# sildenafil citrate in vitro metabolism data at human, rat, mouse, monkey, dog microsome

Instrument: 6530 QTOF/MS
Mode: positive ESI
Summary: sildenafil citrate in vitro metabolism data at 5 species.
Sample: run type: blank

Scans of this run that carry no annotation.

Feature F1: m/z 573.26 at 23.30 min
253.11[2], 271.12[5], 272.13[1], 289.13[1], 308.78[1], 316.88[1],
325.13[2], 343.14[28], 344.14[8], 348.96[1], 353.27[1], 353.85[1],
360.93[1], 406.49[1], 412.83[1], 485.20[2], 486.21[1], 495.79[1],
498.29[1], 501.24[11], 502.24[3], 503.23[2], 573.26[100], 573.43[1],
573.54[2], 573.60[1]

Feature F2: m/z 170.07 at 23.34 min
102.94[46], 105.62[9], 106.97[30], 107.02[10], 108.96[76], 115.92[36],
117.06[28], 117.07[20], 117.51[11], 121.03[10], 132.89[100], 136.73[10],
147.72[15], 151.05[13], 156.35[9], 157.45[8], 161.64[8]

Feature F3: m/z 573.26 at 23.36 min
116.99[1], 182.96[1], 253.11[2], 271.12[4], 310.92[1], 325.12[2],
343.14[30], 344.14[3], 345.13[1], 358.84[1], 413.17[1], 445.14[2],
447.83[1], 457.20[1], 485.21[3], 501.24[13], 502.24[2], 503.24[1],
573.25[100], 573.54[1]

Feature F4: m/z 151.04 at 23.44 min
100.96[100], 102.19[4], 102.95[40], 118.96[3], 124.97[55], 126.97[20],
128.96[10]

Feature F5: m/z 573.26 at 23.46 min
118.87[2], 253.10[4], 271.12[3], 325.12[1], 343.14[34], 344.15[4],
358.81[1], 457.20[1], 485.20[3], 501.23[14], 502.24[4], 573.25[100],
573.42[2], 573.53[1]

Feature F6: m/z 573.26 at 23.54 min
183.97[1], 209.08[1], 253.11[2], 271.12[3], 325.13[3], 343.14[25],
344.14[4], 345.14[1], 357.77[1], 374.28[1], 382.83[1], 385.20[1],
389.37[1], 441.79[1], 485.20[2], 501.23[18], 502.24[3], 573.25[100],
573.45[1], 573.54[1]

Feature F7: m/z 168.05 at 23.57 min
101.18[8], 102.94[78], 106.61[9], 108.96[100], 110.48[15], 110.93[24],
115.98[42], 117.31[8], 117.59[8], 122.75[14], 124.97[26], 128.89[9],
130.55[12], 133.19[11], 134.94[8], 145.27[16], 151.77[10], 151.91[20],
152.93[30], 159.14[10], 161.88[8]

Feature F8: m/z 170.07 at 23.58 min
100.95[100], 102.94[50], 105.21[14], 106.36[10], 106.50[9], 106.95[11],
108.57[21], 108.63[9], 109.36[16], 125.24[10], 128.24[9], 157.81[11],
159.65[11]

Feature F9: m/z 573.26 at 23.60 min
228.90[1], 253.11[2], 271.11[6], 289.84[1], 343.14[37], 344.14[7],
413.17[1], 485.20[3], 501.24[15], 502.23[3], 573.25[100], 573.55[1]

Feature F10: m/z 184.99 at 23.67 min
100.96[100], 101.96[10], 102.93[8], 107.00[3], 120.95[11], 122.95[4],
132.97[4], 140.93[4], 141.07[6], 142.93[8], 154.06[4]

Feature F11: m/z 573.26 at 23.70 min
111.04[1], 270.94[1], 271.12[4], 289.12[1], 325.13[1], 343.14[27],
344.14[4], 345.15[1], 408.77[1], 413.18[1], 457.21[1], 486.20[1],
501.23[13], 502.24[2], 554.06[1], 573.26[100], 573.55[1]

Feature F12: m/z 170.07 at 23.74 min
100.97[20], 102.96[100], 106.31[7], 120.29[6], 120.71[5], 121.18[8],
128.32[5], 128.94[23], 129.05[54], 132.18[5], 139.36[5], 140.26[5],
141.60[6], 144.92[8], 149.17[6], 160.49[5], 164.53[5]

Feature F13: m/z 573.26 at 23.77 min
116.88[1], 206.86[1], 222.95[1], 240.92[1], 253.11[2], 271.12[4],
272.12[1], 325.13[3], 341.12[1], 343.14[24], 344.14[7], 364.84[1],
374.82[1], 388.85[1], 391.33[1], 392.24[1], 421.78[1], 485.20[1],
486.18[1], 501.24[15], 502.24[4], 573.26[100], 573.42[1], 573.55[1],
573.63[1]

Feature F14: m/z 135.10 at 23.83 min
103.05[13], 110.67[11], 113.95[23], 114.22[15], 115.49[10], 116.91[12],
120.08[100], 128.05[20], 131.52[13]

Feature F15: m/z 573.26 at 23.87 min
151.07[1], 253.11[1], 271.12[4], 272.12[1], 325.13[2], 343.14[26],
344.14[7], 355.85[1], 369.16[1], 394.85[1], 410.94[1], 414.18[1],
424.10[1], 457.22[1], 464.50[1], 479.77[1], 485.21[2], 501.23[15],
502.23[3], 573.25[100], 573.47[1], 573.56[1]

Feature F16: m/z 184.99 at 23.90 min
100.96[100], 101.96[7], 102.93[11], 104.93[6], 115.05[5], 120.95[9],
144.93[4]

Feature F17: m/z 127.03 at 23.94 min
100.97[45], 106.13[17], 122.86[14], 122.96[100], 124.04[20]

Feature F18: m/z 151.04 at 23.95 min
100.20[6], 100.96[100], 101.25[7], 101.28[6], 101.61[5], 101.95[17],
102.00[4], 102.95[56], 112.24[8], 118.01[4], 118.06[12], 118.14[4],
118.92[9], 119.23[4], 119.27[4], 122.96[32], 124.96[51], 125.16[5],
125.21[9], 127.95[28], 142.28[4], 143.92[9], 151.01[6]

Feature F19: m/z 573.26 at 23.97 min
230.88[1], 271.12[3], 325.13[3], 343.14[26], 344.14[6], 412.75[1],
485.19[2], 501.23[13], 502.23[3], 573.26[100], 573.42[1], 573.55[2]

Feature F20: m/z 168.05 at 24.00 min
102.70[10], 105.77[16], 108.62[11], 109.07[26], 124.42[10], 125.97[10],
128.82[11], 129.97[100], 151.94[67]

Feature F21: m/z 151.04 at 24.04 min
100.96[100], 101.01[4], 101.07[4], 101.10[4], 101.57[4], 102.95[18],
124.97[17], 125.98[13], 126.96[4], 131.84[8]

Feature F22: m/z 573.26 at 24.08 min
253.10[2], 271.11[5], 272.12[1], 289.13[1], 313.87[1], 340.76[1],
343.14[23], 344.14[5], 350.35[1], 360.30[1], 382.82[1], 394.80[1],
395.32[1], 396.77[1], 429.21[1], 439.85[1], 457.21[1], 485.20[1],
496.79[1], 501.23[10], 502.23[4], 503.24[2], 573.25[100], 573.55[2]

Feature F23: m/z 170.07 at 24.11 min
100.95[31], 102.95[59], 103.04[38], 104.07[13], 104.96[88], 105.02[49],
107.99[38], 113.90[11], 131.96[100], 132.06[10], 134.72[12], 160.30[10],
167.07[11]

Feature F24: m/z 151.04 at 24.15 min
100.96[100], 101.76[4], 105.49[5], 108.96[24], 116.94[4], 119.95[12],
124.96[22], 126.96[25], 128.96[6]

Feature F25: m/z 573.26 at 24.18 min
254.11[2], 271.12[5], 325.13[2], 343.14[45], 344.14[5], 347.28[2],
485.20[1], 501.24[21], 502.24[5], 573.26[100], 573.56[2]

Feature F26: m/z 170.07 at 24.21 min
102.96[33], 107.00[15], 111.94[32], 118.82[8], 119.04[100], 129.06[42],
132.91[45], 140.05[10], 159.82[11]

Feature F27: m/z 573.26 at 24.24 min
253.10[3], 271.12[4], 325.13[1], 343.14[29], 344.14[5], 345.14[2],
413.18[1], 485.20[2], 486.24[1], 501.23[11], 502.24[2], 503.23[1],
573.26[100], 573.55[2]

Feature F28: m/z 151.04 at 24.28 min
100.01[4], 100.96[100], 101.96[16], 102.96[11], 123.93[10], 124.96[19],
126.96[9], 138.91[5]

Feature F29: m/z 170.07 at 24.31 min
101.04[30], 104.91[11], 109.75[10], 112.27[10], 114.62[11], 117.93[22],
122.21[13], 122.94[23], 123.44[22], 128.06[100], 129.92[11], 139.82[12],
151.15[11], 160.69[13]

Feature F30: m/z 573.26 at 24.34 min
253.10[1], 270.93[1], 271.12[3], 272.12[1], 289.13[2], 325.13[2],
343.14[30], 344.14[7], 456.81[1], 485.21[4], 501.23[16], 502.24[4],
573.26[100], 573.42[1], 573.55[2]

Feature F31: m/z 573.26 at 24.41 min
162.86[1], 253.11[2], 271.11[5], 318.86[1], 325.13[2], 343.14[26],
343.84[1], 344.14[4], 345.13[2], 413.18[1], 429.22[1], 442.80[1],
485.19[1], 501.23[13], 502.23[6], 573.26[100], 573.55[2]

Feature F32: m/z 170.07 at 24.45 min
101.80[10], 101.96[23], 106.43[10], 106.97[100], 119.12[9], 125.36[9],
126.06[20], 126.13[12], 127.31[11], 133.50[9], 135.01[9], 136.59[12],
149.50[9], 152.49[12], 154.41[10], 154.45[14], 155.95[33], 162.08[9],
162.93[16]

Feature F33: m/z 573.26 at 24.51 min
100.05[1], 253.11[3], 271.12[5], 272.12[1], 325.12[4], 343.14[32],
343.82[1], 344.14[5], 413.19[1], 457.21[1], 485.20[2], 501.23[10],
502.23[5], 573.26[100], 573.54[1]

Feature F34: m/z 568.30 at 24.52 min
100.05[100], 101.05[11], 133.09[4], 143.07[13], 152.14[3], 258.90[3],
300.90[3], 343.33[4], 343.82[6], 345.32[4], 366.85[3], 374.35[4],
377.30[3], 378.81[4], 384.33[3], 418.83[7], 420.81[4]

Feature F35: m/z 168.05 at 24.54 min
100.97[100], 102.95[13], 109.27[7], 112.92[30], 116.05[29], 117.78[10],
129.96[58], 135.96[12], 155.06[23], 160.92[11]

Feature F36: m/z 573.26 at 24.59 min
271.11[4], 289.12[1], 306.85[1], 343.14[31], 344.14[5], 345.14[1],
370.81[1], 382.83[1], 485.20[2], 486.21[1], 501.23[14], 502.23[4],
503.25[2], 573.26[100], 573.55[1]

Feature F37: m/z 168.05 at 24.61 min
100.99[33], 102.96[48], 108.96[100], 115.05[38], 122.59[16], 127.32[16],
129.97[48], 138.08[14], 146.93[16], 149.71[11], 167.73[11]

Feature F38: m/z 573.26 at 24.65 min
116.89[1], 143.07[1], 160.87[1], 253.11[4], 271.12[4], 325.12[2],
343.14[29], 344.14[5], 345.14[1], 360.31[1], 414.79[1], 485.19[2],
501.24[15], 502.23[5], 503.25[1], 518.22[1], 520.22[1], 573.26[100],
573.40[1], 573.55[2], 573.63[1]

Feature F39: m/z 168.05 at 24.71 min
100.95[31], 101.78[9], 103.01[18], 104.00[100], 106.19[10], 108.96[58],
115.44[24], 117.00[20], 120.94[10], 120.96[9], 128.70[11], 128.92[25],
136.75[14], 151.81[11], 157.01[15]

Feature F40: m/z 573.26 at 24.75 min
129.11[1], 253.10[3], 271.11[4], 316.86[1], 325.13[2], 343.14[32],
344.15[5], 345.14[1], 359.86[1], 369.83[1], 402.06[1], 407.82[1],
413.18[2], 431.27[1], 457.21[1], 485.20[3], 486.19[1], 501.23[18],
502.24[2], 573.26[100], 573.54[2], 573.61[1]

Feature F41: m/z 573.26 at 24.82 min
193.07[1], 222.95[1], 253.10[2], 271.12[4], 325.13[2], 335.33[1],
343.14[29], 344.14[5], 352.86[1], 408.83[1], 413.18[1], 429.21[2],
485.21[2], 501.24[17], 502.24[3], 503.24[1], 573.26[100], 573.43[1],
573.54[1]

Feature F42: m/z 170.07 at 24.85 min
102.53[23], 103.92[11], 106.41[7], 120.95[100], 122.25[8], 124.25[7],
132.91[35], 134.20[7], 135.35[7], 138.90[22], 142.94[68], 162.91[50]

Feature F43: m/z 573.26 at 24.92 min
207.86[1], 253.10[2], 271.12[4], 325.13[1], 343.14[26], 344.14[4],
352.81[1], 375.79[1], 405.73[1], 433.75[1], 450.11[1], 451.77[1],
456.82[1], 485.20[1], 501.23[11], 573.25[100], 573.56[2]

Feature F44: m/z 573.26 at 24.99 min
236.89[1], 243.93[1], 246.06[2], 253.11[2], 271.12[3], 307.78[1],
325.13[1], 343.14[27], 344.14[5], 375.79[1], 387.35[1], 411.77[1],
414.89[2], 425.82[1], 429.22[1], 486.20[2], 494.27[1], 501.24[12],
502.24[2], 503.23[1], 573.26[100], 573.54[1], 573.62[1]

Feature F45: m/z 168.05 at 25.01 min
117.17[9], 119.36[11], 119.53[11], 119.72[11], 119.79[18], 120.08[22],
120.95[35], 122.96[100], 127.99[65], 128.12[20], 143.50[23]

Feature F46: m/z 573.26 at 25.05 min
165.86[2], 176.89[1], 198.07[1], 206.86[1], 253.11[2], 271.11[3],
325.12[3], 343.14[34], 344.14[9], 411.78[1], 413.19[2], 416.90[1],
424.28[1], 436.27[2], 454.79[1], 485.20[2], 501.23[16], 502.24[4],
503.23[2], 573.26[100], 573.55[1]

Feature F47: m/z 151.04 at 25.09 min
100.41[4], 100.66[3], 100.96[100], 101.23[6], 101.95[5], 102.96[15],
103.04[4], 108.08[9], 111.00[9], 124.96[49], 125.97[4], 126.96[17]

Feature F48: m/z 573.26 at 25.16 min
249.85[2], 250.42[1], 253.10[2], 271.12[6], 294.88[1], 336.76[1],
343.14[30], 344.14[7], 395.32[1], 397.81[1], 436.82[1], 439.28[1],
485.20[2], 501.23[14], 502.24[5], 573.25[100], 573.56[1]

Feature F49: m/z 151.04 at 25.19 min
100.96[100], 102.96[18], 106.06[6], 116.97[16], 124.96[21]

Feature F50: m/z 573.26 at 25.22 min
216.92[1], 249.01[1], 253.11[3], 271.12[3], 334.89[1], 343.14[28],
344.14[7], 380.35[1], 388.38[1], 420.78[1], 441.78[1], 448.80[1],
457.21[1], 485.20[2], 486.21[2], 501.24[14], 502.24[3], 503.23[1],
573.26[100], 573.55[2]

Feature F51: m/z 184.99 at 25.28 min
100.96[100], 101.96[14], 102.93[12], 103.96[4], 112.97[4], 117.02[4],
130.15[5], 144.92[3], 162.91[6]
